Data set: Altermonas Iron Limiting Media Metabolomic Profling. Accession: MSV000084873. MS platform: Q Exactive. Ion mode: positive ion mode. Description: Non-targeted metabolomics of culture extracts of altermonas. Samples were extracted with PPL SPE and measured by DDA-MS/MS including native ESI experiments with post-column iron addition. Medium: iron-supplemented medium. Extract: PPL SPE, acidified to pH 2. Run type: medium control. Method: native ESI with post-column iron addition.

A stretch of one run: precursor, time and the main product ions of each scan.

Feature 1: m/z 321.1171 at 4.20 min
-----
• 321.1194 → 36
• 277.1297 → 42
• 275.1464 → 7
• 275.1140 → 100
• 257.1037 → 13
• 231.1242 → 71
• 208.0722 → 9
• 208.0354 → 12
• 207.0514 → 43
• 180.0405 → 15
• 175.0616 → 18
• 164.0455 → 22
• 162.0915 → 10
• 136.0507 → 9
-----

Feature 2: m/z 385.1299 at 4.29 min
-----
• 362.1136 → 4
• 311.0564 → 4
• 288.0404 → 11
• 270.0299 → 100
• 231.9780 → 4
• 213.9674 → 5
• 212.9595 → 49
• 209.1288 → 5
• 168.9695 → 6
-----

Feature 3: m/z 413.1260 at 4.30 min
-----
• 390.1090 → 4
• 372.0982 → 18
• 326.0923 → 8
• 312.0770 → 4
• 301.0484 → 4
• 288.0406 → 11
• 270.0299 → 100
• 230.9702 → 4
• 227.1756 → 20
• 213.9674 → 6
• 212.9595 → 46
• 168.9694 → 5
• 86.0970 → 9
-----

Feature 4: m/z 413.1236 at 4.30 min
-----
• 390.1088 → 4
• 372.0980 → 17
• 326.0923 → 7
• 312.0769 → 4
• 301.0479 → 4
• 288.0405 → 12
• 270.0299 → 100
• 231.9780 → 4
• 230.9702 → 4
• 227.1756 → 21
• 213.9674 → 6
• 212.9595 → 47
• 168.9695 → 5
• 86.0971 → 10
-----

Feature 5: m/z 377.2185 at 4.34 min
-----
• 359.1703 → 4
• 331.1759 → 5
• 283.1515 → 22
• 269.1358 → 16
• 253.1408 → 5
• 239.1251 → 11
• 207.0991 → 83
• 177.0885 → 100
• 163.0728 → 40
-----

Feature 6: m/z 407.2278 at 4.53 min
-----
• 366.2026 → 20
• 283.1514 → 26
• 269.1357 → 21
• 253.1407 → 11
• 249.1235 → 13
• 239.1248 → 10
• 235.1079 → 19
• 221.1286 → 33
• 207.1138 → 42
• 207.0987 → 68
• 193.1338 → 24
• 179.1180 → 20
• 177.0885 → 100
• 163.0728 → 40
-----

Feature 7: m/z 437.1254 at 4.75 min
-----
• 324.1133 → 100
• 309.0897 → 15
• 296.1182 → 19
• 295.0742 → 31
• 286.0610 → 14
• 281.0586 → 39
• 280.0870 → 18
• 278.1078 → 15
• 269.0581 → 10
• 253.0637 → 19
• 253.0274 → 9
• 207.0989 → 13
• 177.0886 → 14
• 86.0971 → 11
-----

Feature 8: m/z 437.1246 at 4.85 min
-----
• 324.1132 → 100
• 309.0892 → 18
• 299.0689 → 13
• 296.1181 → 11
• 295.0739 → 17
• 286.0611 → 27
• 281.0584 → 48
• 280.0869 → 8
• 278.1075 → 14
• 271.0375 → 8
• 269.0580 → 14
• 268.0521 → 9
• 253.0634 → 22
• 253.0272 → 15
-----

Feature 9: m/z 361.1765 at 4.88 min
-----
• 361.1734 → 83
• 343.1657 → 30
• 320.1663 → 69
• 315.1707 → 58
• 297.1599 → 41
• 204.1023 → 94
• 202.0867 → 47
• 187.0755 → 50
• 170.1176 → 100
• 168.1019 → 30
• 152.1074 → 30
• 120.0811 → 80
• 91.0548 → 97
• 86.0971 → 60
-----

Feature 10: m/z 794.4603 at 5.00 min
-----
• 464.3007 → 21
• 446.2908 → 78
• 428.2804 → 58
• 410.2692 → 39
• 371.2583 → 7
• 353.2477 → 27
• 335.2371 → 100
• 317.2267 → 36
• 253.1592 → 17
• 235.1485 → 13
• 227.1433 → 23
• 209.1324 → 12
• 199.1482 → 7
• 76.0399 → 6
-----

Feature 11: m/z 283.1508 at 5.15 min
-----
• 265.1550 → 21
• 207.0991 → 14
• 192.1385 → 9
• 177.0886 → 100
-----

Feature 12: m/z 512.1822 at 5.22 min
-----
• 369.1475 → 100
• 355.1317 → 31
• 325.1575 → 89
• 323.1418 → 13
• 311.1418 → 27
• 257.0710 → 13
• 256.0631 → 21
• 243.1155 → 8
• 240.0683 → 24
• 229.1000 → 9
• 225.1050 → 12
• 158.0264 → 13
• 140.0158 → 16
• 86.0971 → 12
-----

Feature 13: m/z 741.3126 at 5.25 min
-----
• 500.1820 → 9
• 468.1921 → 8
• 422.1863 → 9
• 369.1474 → 100
• 355.1317 → 77
• 325.1574 → 63
• 323.1416 → 9
• 311.1418 → 44
• 257.0711 → 11
• 256.0630 → 18
• 240.0681 → 15
• 229.1003 → 8
• 225.1054 → 6
• 140.0159 → 7
-----

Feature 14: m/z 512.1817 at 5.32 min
-----
• 413.2885 → 13
• 379.1324 → 7
• 355.1318 → 100
• 311.1418 → 72
• 309.1259 → 13
• 257.0715 → 11
• 256.0633 → 19
• 242.0839 → 6
• 240.0682 → 25
• 215.0844 → 20
• 187.0531 → 8
• 162.0214 → 6
• 144.0108 → 16
• 86.0970 → 9
-----

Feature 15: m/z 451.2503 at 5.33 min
-----
• 338.1295 → 6
• 329.1935 → 6
• 323.0692 → 7
• 301.1622 → 6
• 295.0741 → 15
• 283.1515 → 40
• 253.1409 → 12
• 207.0991 → 71
• 177.0885 → 100
-----

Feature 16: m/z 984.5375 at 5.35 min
-----
• 984.5370 → 5
• 519.2285 → 79
• 504.2048 → 14
• 501.2179 → 100
• 486.1938 → 8
• 483.2072 → 69
• 481.1911 → 6
• 465.1968 → 12
• 440.1889 → 5
• 437.2028 → 4
• 412.2844 → 6
-----

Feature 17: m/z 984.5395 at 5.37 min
-----
• 519.2284 → 77
• 504.2047 → 13
• 501.2177 → 100
• 486.1942 → 8
• 483.2073 → 68
• 481.1914 → 6
• 465.1957 → 9
• 440.1894 → 5
-----

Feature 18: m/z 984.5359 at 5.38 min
-----
• 519.2288 → 82
• 504.2037 → 11
• 501.2180 → 100
• 486.1962 → 6
• 483.2073 → 63
• 481.1917 → 6
• 465.1969 → 9
• 440.1891 → 4
-----

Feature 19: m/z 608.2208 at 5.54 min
-----
• 585.2034 → 7
• 567.1951 → 100
• 549.1849 → 94
• 534.1580 → 10
• 531.1746 → 11
• 521.1886 → 14
• 504.1526 → 11
• 425.0975 → 11
• 357.0696 → 49
• 356.0630 → 6
• 355.0529 → 9
• 344.0625 → 8
• 342.0444 → 6
• 341.0371 → 7
-----

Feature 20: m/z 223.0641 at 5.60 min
-----
• 223.0638 → 20
• 195.1128 → 7
• 182.1174 → 6
• 181.0974 → 6
• 157.9348 → 5
• 149.0235 → 100
• 139.9241 → 8
-----

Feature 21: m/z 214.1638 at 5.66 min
-----
• 214.1635 → 19
• 186.1687 → 7
• 172.9565 → 14
• 169.1419 → 7
• 168.1384 → 7
• 167.9511 → 5
• 149.9405 → 100
• 141.1469 → 7
• 131.9300 → 55
• 90.9038 → 15
• 87.1003 → 5
• 86.0971 → 7
-----

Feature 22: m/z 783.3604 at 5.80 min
-----
• 528.2136 → 8
• 496.2242 → 6
• 450.2168 → 7
• 383.1631 → 100
• 353.1238 → 5
• 339.1732 → 57
• 337.1575 → 9
• 324.0891 → 5
• 271.0866 → 8
• 270.0788 → 11
• 269.0951 → 5
• 254.0839 → 11
• 225.1049 → 8
• 158.0263 → 7
-----

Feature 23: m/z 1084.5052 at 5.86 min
-----
• 551.2006 → 100
• 536.1772 → 8
• 533.1903 → 46
• 518.1671 → 5
• 515.1806 → 17
• 500.1560 → 10
-----

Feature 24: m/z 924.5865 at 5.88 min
-----
• 498.2886 → 11
• 480.2780 → 28
• 462.2675 → 100
• 337.2527 → 40
• 319.2420 → 18
• 227.1432 → 10
• 213.1638 → 5
• 209.1326 → 10
• 208.0639 → 7
• 199.1483 → 4
• 126.0222 → 18
-----

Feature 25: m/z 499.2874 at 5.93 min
-----
• 481.2818 → 6
• 463.2709 → 100
• 338.2561 → 62
• 337.2528 → 9
• 320.2456 → 33
• 228.1825 → 7
• 228.1470 → 13
• 227.1432 → 9
• 214.1673 → 7
• 210.1360 → 15
• 209.1327 → 11
• 208.0641 → 12
• 200.1520 → 7
• 126.0222 → 48
-----

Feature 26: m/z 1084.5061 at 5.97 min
-----
• 551.2007 → 100
• 536.1751 → 6
• 533.1898 → 47
• 518.1688 → 4
• 515.1799 → 20
• 500.1576 → 8
-----

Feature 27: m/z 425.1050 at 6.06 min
-----
• 384.0778 → 49
• 345.0187 → 15
• 327.0085 → 31
• 326.0453 → 25
• 322.0796 → 15
• 276.1722 → 21
• 274.0536 → 25
• 261.1485 → 19
• 232.1823 → 55
• 221.1539 → 22
• 217.1591 → 27
• 213.1487 → 100
• 181.9436 → 15
• 149.9405 → 28
-----

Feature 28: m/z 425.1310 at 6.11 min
-----
• 402.1141 → 56
• 384.1059 → 17
• 349.0611 → 10
• 340.0239 → 18
• 328.0424 → 11
• 326.0450 → 100
• 323.9911 → 7
• 310.0131 → 20
• 308.0338 → 19
• 292.0042 → 8
• 284.0347 → 12
• 258.0188 → 14
• 252.0445 → 12
• 213.1485 → 54
-----

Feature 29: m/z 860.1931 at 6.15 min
-----
• 817.5037 → 7
• 621.6041 → 6
• 551.6741 → 7
• 445.9906 → 7
• 442.0406 → 7
• 352.7872 → 7
• 315.1784 → 15
• 312.2922 → 5
• 301.1629 → 20
• 283.1513 → 80
• 269.1356 → 11
• 263.2451 → 7
• 207.0991 → 100
• 177.0885 → 90
-----

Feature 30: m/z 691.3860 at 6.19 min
-----
• 301.1622 → 16
• 283.1515 → 68
• 269.1362 → 6
• 253.1406 → 10
• 207.0991 → 88
• 177.0885 → 100
• 163.0730 → 6
-----
